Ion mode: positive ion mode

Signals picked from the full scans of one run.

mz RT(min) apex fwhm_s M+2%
144.985 16.99 5.0e1 5 -
146.982 16.99 3.5e1 6 -
603.548 16.99 3.4e1 6 -
601.523 16.99 3.3e1 4 -
600.547 16.99 3.1e1 4 -
682.639 16.99 2.2e1 6 -
532.472 16.99 2.2e1 6 -
670.626 17.00 2.8e1 5 -
765.484 17.00 2.6e1 8 -
641.568 17.00 2.0e1 3 -
726.680 17.00 1.6e1 4 -
487.361 17.01 3.1e1 7 -
654.606 17.01 2.8e1 3 -
689.670 17.01 2.1e1 3 -
149.021 17.01 2.0e1 4 -
717.712 17.01 1.7e1 6 -
567.567 17.02 3.3e1 4 -
554.544 17.03 4.4e1 4 -
313.236 17.03 3.7e1 22 -
623.604 17.03 3.6e1 8 -
672.639 17.03 3.4e1 8 -
551.522 17.03 3.3e1 6 -
686.648 17.03 3.1e1 7 -
556.576 17.03 2.2e1 4 -
621.610 17.04 3.5e1 13 -
613.526 17.04 3.0e1 7 -
597.497 17.04 2.2e1 4 -
366.320 17.04 1.6e1 4 -
360.324 17.05 5.0e1 4 -
685.429 17.05 4.8e1 4 -
251.188 17.05 4.5e1 3 -
697.642 17.05 3.7e1 3 -
728.705 17.05 2.3e1 6 -
703.527 17.05 1.5e1 4 -
402.283 17.05 1.3e1 6 -
193.159 17.06 3.5e1 3 -
611.625 17.06 2.7e1 8 -
341.365 17.06 2.4e1 4 -
519.471 17.06 2.3e1 3 -
491.411 17.06 1.5e1 4 -
587.514 17.06 4.4e1 6 -
600.531 17.06 3.5e1 9 -
627.544 17.06 3.3e1 4 -
520.481 17.06 3.2e1 6 -
548.514 17.07 5.1e1 8 -
573.503 17.07 3.6e1 12 -
670.613 17.07 3.3e1 3 -
473.341 17.07 2.2e1 4 -
112.085 17.07 2.1e1 5 -
690.673 17.08 3.9e1 6 -
445.319 17.08 3.2e1 9 -
643.591 17.08 2.8e1 5 -
655.589 17.08 1.9e1 5 -
653.668 17.08 1.8e1 5 -
111.020 17.08 1.6e1 10 -
721.579 17.09 3.9e1 8 -
399.305 17.09 3.2e1 3 -
613.513 17.09 2.9e1 3 -
661.623 17.09 2.1e1 4 -
960.576 17.09 2.1e1 4 -
414.273 17.09 2.0e1 3 -
589.540 17.10 4.3e1 6 -
524.511 17.10 3.9e1 4 -
549.502 17.10 3.2e1 4 -
642.585 17.10 3.2e1 2 -
722.609 17.10 2.6e1 6 -
726.669 17.10 2.3e1 4 -
103.956 17.10 2.1e1 5 -
401.289 17.11 4.2e1 8 -
512.511 17.11 3.7e1 5 -
525.517 17.11 3.0e1 8 -
518.470 17.11 2.7e1 5 -
494.458 17.11 2.3e1 7 -
626.564 17.12 4.3e1 6 -
523.486 17.12 3.6e1 8 -
519.464 17.12 2.2e1 5 -
666.676 17.12 4.5e1 8 -
575.516 17.12 4.1e1 11 -
102.130 17.12 3.2e1 12 -
597.609 17.12 2.9e1 4 -
706.713 17.12 2.7e1 3 -
559.491 17.12 2.4e1 4 -
484.482 17.12 2.1e1 6 -
480.455 17.12 1.2e1 4 -
551.533 17.13 4.2e1 4 -
631.576 17.13 3.4e1 5 -
441.303 17.13 3.2e1 5 -
102.086 17.13 2.0e1 3 -
366.323 17.13 1.7e1 4 -
505.446 17.13 1.6e1 4 -
359.251 17.13 1.2e1 6 -
544.472 17.14 2.5e1 7 -
959.562 17.14 2.2e1 4 -
709.497 17.14 2.1e1 9 -
509.469 17.14 2.0e1 9 -
746.718 17.14 1.8e1 3 -
170.101 17.14 1.1e1 9 -
635.612 17.15 4.5e1 6 -
547.490 17.15 3.6e1 16 -
129.990 17.15 2.6e1 8 -
511.498 17.15 2.6e1 8 -
570.600 17.15 2.1e1 5 -
321.303 17.15 1.3e1 5 -
695.479 17.15 1.3e1 3 -
524.517 17.16 4.6e1 5 -
391.285 17.16 4.2e1 4 -
510.491 17.16 3.9e1 4 -
613.538 17.16 2.9e1 5 -
556.560 17.16 2.5e1 4 -
619.583 17.17 4.6e1 8 -
589.533 17.17 4.1e1 4 -
539.527 17.17 3.7e1 13 -
429.313 17.17 3.5e1 5 -
487.359 17.17 3.0e1 4 -
708.490 17.17 2.7e1 3 -
498.491 17.17 2.6e1 8 -
421.336 17.17 2.0e1 6 -
677.656 17.17 3.6e1 5 -
627.562 17.17 3.3e1 3 -
112.089 17.17 2.5e1 10 -
495.466 17.17 1.7e1 7 -
485.376 17.17 1.5e1 4 -
136.021 17.17 1.0e1 3 -
563.523 17.18 4.6e1 9 -
584.605 17.18 2.2e1 6 -
541.536 17.18 2.1e1 8 -
443.330 17.19 4.5e1 27 -
385.289 17.19 3.8e1 8 -
615.545 17.19 3.8e1 8 -
696.641 17.19 3.5e1 6 -
682.634 17.19 3.2e1 6 -
549.501 17.20 4.2e1 7 -
102.127 17.20 3.7e1 10 -
523.493 17.20 3.5e1 4 -
656.594 17.20 3.5e1 6 -
560.508 17.21 4.1e1 10 -
534.491 17.21 3.8e1 10 -
643.582 17.21 3.0e1 14 -
441.295 17.22 4.7e1 9 -
617.570 17.22 4.2e1 14 -
532.473 17.22 3.7e1 8 -
672.642 17.22 3.6e1 4 -
391.289 17.22 2.9e1 4 -
355.279 17.22 2.4e1 4 -
687.658 17.22 2.2e1 5 -
505.453 17.22 1.9e1 8 -
410.344 17.22 1.8e1 8 -
690.664 17.23 4.1e1 5 -
686.644 17.23 3.9e1 4 -
510.498 17.23 3.9e1 6 -
611.626 17.23 3.7e1 6 -
718.707 17.23 3.3e1 6 -
494.456 17.23 2.7e1 4 -
625.632 17.23 2.5e1 6 -
327.247 17.23 2.2e1 4 -
482.473 17.23 1.9e1 4 -
394.354 17.23 1.8e1 8 -
717.690 17.23 1.6e1 4 -
419.317 17.23 5.0e1 5 -
265.966 17.23 3.4e1 2 -
541.424 17.23 1.7e1 5 -
105.956 17.23 1.6e1 6 -
407.332 17.23 1.4e1 4 -
585.493 17.24 3.8e1 3 -
609.602 17.25 5.0e1 17 -
487.366 17.25 4.4e1 11 -
699.615 17.25 2.1e1 5 -
471.341 17.25 1.4e1 3 -
396.341 17.25 1.1e1 5 -
706.700 17.26 4.3e1 10 -
642.588 17.26 3.8e1 10 -
537.510 17.26 2.9e1 7 -
522.496 17.27 4.5e1 9 -
668.614 17.27 3.4e1 10 -
559.486 17.27 2.4e1 4 -
507.469 17.27 1.9e1 3 -
565.537 17.28 4.6e1 7 -
589.540 17.28 4.6e1 8 -
633.595 17.28 4.2e1 4 -
721.506 17.28 3.9e1 6 -
546.497 17.28 3.4e1 4 -
656.602 17.28 3.3e1 5 -
371.276 17.28 2.7e1 3 -
598.497 17.28 2.5e1 3 -
713.637 17.28 1.7e1 7 -
528.557 17.28 1.4e1 4 -
591.547 17.28 5.1e1 5 -
652.663 17.28 4.9e1 7 -
661.624 17.28 3.6e1 3 -
514.518 17.28 2.1e1 5 -
707.747 17.28 1.4e1 7 -
102.088 17.29 2.6e1 6 -
558.493 17.29 2.4e1 7 -
669.606 17.29 1.4e1 5 -
704.694 17.30 3.6e1 5 -
508.483 17.30 3.3e1 2 -
102.130 17.30 3.1e1 7 -
452.401 17.30 2.1e1 4 -
774.536 17.30 2.0e1 4 -
421.328 17.31 3.0e1 7 -
535.483 17.31 2.9e1 4 -
599.519 17.31 2.6e1 4 -
774.555 17.31 2.1e1 6 -
1371.952 17.31 1.4e1 3 -
753.528 17.32 3.5e1 4 -
551.536 17.32 3.0e1 2 -
775.554 17.32 2.7e1 4 -
668.597 17.32 2.5e1 3 -
703.685 17.32 2.4e1 5 -
129.994 17.32 2.4e1 6 -
527.525 17.32 1.4e1 6 -
595.583 17.33 4.8e1 6 -
399.306 17.33 4.3e1 12 -
844.624 17.33 4.3e1 6 -
619.590 17.33 3.7e1 2 -
665.671 17.33 3.3e1 13 -
1348.861 17.33 2.8e1 5 -
744.492 17.33 2.6e1 5 -
537.505 17.33 2.6e1 7 -
756.736 17.33 1.7e1 4 -
570.464 17.34 3.5e1 5 -
649.634 17.34 3.5e1 9 -
385.293 17.34 3.3e1 10 -
532.484 17.34 2.1e1 4 -
158.960 17.34 1.7e1 4 -
616.569 17.34 4.7e1 3 -
339.347 17.34 3.4e1 12 -
626.559 17.34 3.1e1 6 -
489.333 17.34 2.9e1 6 -
521.477 17.34 2.7e1 7 -
112.086 17.34 2.0e1 7 -
844.636 17.35 4.5e1 7 -
510.485 17.35 3.7e1 5 -
601.527 17.35 3.7e1 5 -
496.476 17.35 2.9e1 3 -
518.456 17.35 2.8e1 7 -
716.697 17.35 2.5e1 8 -
129.990 17.35 2.3e1 12 -
539.528 17.36 3.7e1 3 -
573.492 17.36 3.7e1 5 -
569.572 17.36 2.4e1 8 -
603.560 17.37 4.3e1 4 -
546.496 17.37 3.4e1 4 -
413.257 17.37 2.5e1 4 -
611.514 17.37 2.2e1 9 -
445.313 17.38 3.2e1 3 -
226.952 17.38 1.7e1 3 -
182.191 17.39 4.6e1 5 -
313.233 17.39 2.8e1 5 -
730.706 17.39 2.6e1 5 -
501.393 17.39 1.6e1 4 -
598.636 17.39 1.6e1 2 -
464.407 17.39 1.2e1 8 -
573.505 17.39 2.8e1 6 -
695.703 17.39 1.8e1 6 -
684.636 17.40 3.4e1 8 -
545.477 17.40 2.6e1 5 -
717.567 17.40 2.2e1 5 -
484.480 17.40 1.8e1 2 -
158.965 17.40 1.7e1 4 -
744.718 17.40 1.6e1 4 -
581.567 17.41 4.8e1 5 -
565.545 17.41 4.7e1 10 -
637.638 17.41 4.3e1 7 -
413.275 17.41 3.6e1 6 -
658.513 17.41 1.8e1 5 -
587.508 17.42 3.9e1 5 -
273.163 17.42 2.6e1 4 -
661.644 17.42 2.4e1 4 -
533.369 17.42 2.4e1 2 -
705.693 17.42 2.4e1 6 -
226.959 17.42 2.0e1 5 -
103.955 17.42 1.8e1 5 -
790.582 17.42 1.6e1 2 -
499.391 17.42 1.0e1 6 -
678.674 17.43 5.0e1 10 -
668.624 17.43 3.9e1 6 -
523.492 17.43 3.2e1 14 -
747.547 17.43 2.8e1 4 -
669.605 17.43 2.4e1 4 -
559.471 17.43 2.3e1 5 -
612.667 17.43 1.7e1 5 -
567.554 17.44 4.5e1 7 -
525.510 17.44 3.1e1 12 -
535.493 17.44 2.9e1 8 -
551.524 17.45 4.1e1 6 -
651.650 17.45 3.3e1 6 -
470.459 17.45 1.2e1 6 -
688.654 17.45 4.6e1 6 -
585.504 17.45 3.0e1 5 -
112.086 17.45 1.7e1 8 -
603.551 17.46 4.5e1 8 -
656.592 17.46 4.2e1 4 -
629.575 17.46 3.3e1 5 -
487.368 17.46 2.5e1 4 -
339.340 17.46 2.2e1 5 -
715.700 17.46 1.5e1 4 -
684.194 17.47 4.5e1 6 -
489.335 17.47 2.4e1 4 -
740.671 17.47 2.1e1 7 -
742.707 17.47 1.8e1 4 -
577.390 17.48 2.3e1 3 -
526.524 17.49 5.0e1 10 -
638.644 17.49 4.9e1 6 -
595.583 17.49 4.8e1 4 -
765.521 17.49 4.7e1 8 -
692.681 17.49 4.3e1 14 -
656.607 17.49 3.2e1 3 -
587.524 17.49 3.2e1 8 -
668.603 17.49 3.1e1 3 -
558.487 17.49 2.6e1 5 -
625.634 17.49 2.5e1 3 -
486.507 17.49 1.4e1 8 -
591.546 17.50 5.1e1 3 -
685.198 17.50 3.4e1 5 -
570.446 17.50 3.0e1 5 -
687.637 17.50 2.9e1 5 -
730.703 17.50 2.6e1 5 -
772.596 17.50 2.2e1 3 -
424.371 17.50 1.9e1 6 -
710.491 17.50 1.2e1 5 -
524.519 17.50 4.8e1 3 -
684.617 17.50 4.3e1 4 -
615.545 17.50 4.1e1 4 -
698.212 17.50 4.1e1 8 -
586.523 17.50 3.9e1 11 -
537.504 17.50 3.7e1 5 -
512.511 17.50 3.2e1 3 -
545.474 17.50 3.1e1 6 -
645.607 17.50 2.8e1 2 -
103.959 17.50 2.6e1 6 -
466.419 17.50 1.9e1 4 -
745.582 17.50 1.8e1 3 -
481.444 17.50 1.6e1 7 -
304.974 17.50 1.1e1 3 -
540.544 17.51 5.0e1 3 -
574.517 17.51 4.6e1 6 -
589.544 17.51 4.0e1 10 -
522.487 17.51 3.8e1 8 -
273.166 17.51 2.2e1 6 -
501.392 17.51 1.8e1 7 -
484.383 17.51 1.6e1 5 -
735.737 17.51 1.1e1 4 -
570.577 17.52 3.5e1 8 -
429.309 17.52 3.1e1 11 -
528.426 17.52 2.5e1 11 -
341.270 17.52 2.2e1 4 -
511.485 17.52 2.2e1 3 -
681.716 17.52 1.7e1 4 -
555.570 17.52 1.7e1 5 -
672.631 17.53 5.0e1 16 -
640.564 17.53 4.3e1 5 -
627.551 17.53 3.2e1 4 -
518.473 17.53 2.3e1 4 -
513.511 17.53 1.7e1 4 -
135.007 17.53 1.3e1 4 -
644.604 17.54 5.0e1 6 -
553.543 17.54 4.4e1 8 -
102.089 17.54 2.1e1 10 -
699.535 17.54 1.8e1 5 -
541.550 17.54 1.7e1 8 -
642.575 17.55 4.2e1 10 -
692.669 17.55 3.8e1 5 -
533.480 17.55 2.3e1 7 -
542.559 17.55 2.3e1 4 -
713.647 17.55 2.2e1 4 -
657.590 17.55 2.2e1 2 -
687.521 17.55 1.8e1 6 -
484.493 17.55 1.6e1 5 -
401.282 17.56 3.8e1 5 -
413.274 17.56 3.8e1 10 -
605.560 17.56 4.8e1 5 -
633.593 17.56 3.9e1 5 -
597.605 17.56 3.6e1 8 -
532.477 17.56 3.4e1 4 -
102.130 17.56 3.0e1 9 -
695.496 17.56 2.5e1 3 -
685.617 17.56 1.8e1 2 -
593.579 17.57 4.8e1 9 -
406.326 17.57 3.4e1 8 -
496.482 17.57 3.3e1 6 -
621.420 17.57 3.3e1 8 -
762.734 17.57 1.5e1 4 -
485.367 17.57 1.5e1 7 -
102.126 17.58 4.8e1 3 -
217.106 17.58 3.8e1 12 -
506.465 17.58 2.5e1 3 -
666.581 17.58 2.5e1 3 -
644.499 17.58 1.2e1 4 -
443.335 17.59 3.8e1 4 -
128.145 17.59 3.5e1 3 -
718.693 17.59 2.7e1 3 -
145.984 17.60 4.4e1 5 -
129.989 17.61 3.8e1 13 -
712.667 17.61 2.5e1 3 -
482.464 17.61 1.5e1 7 -
478.432 17.61 1.2e1 6 -
170.095 17.61 1.0e1 4 -
549.502 17.61 3.4e1 9 -
694.495 17.61 2.9e1 2 -
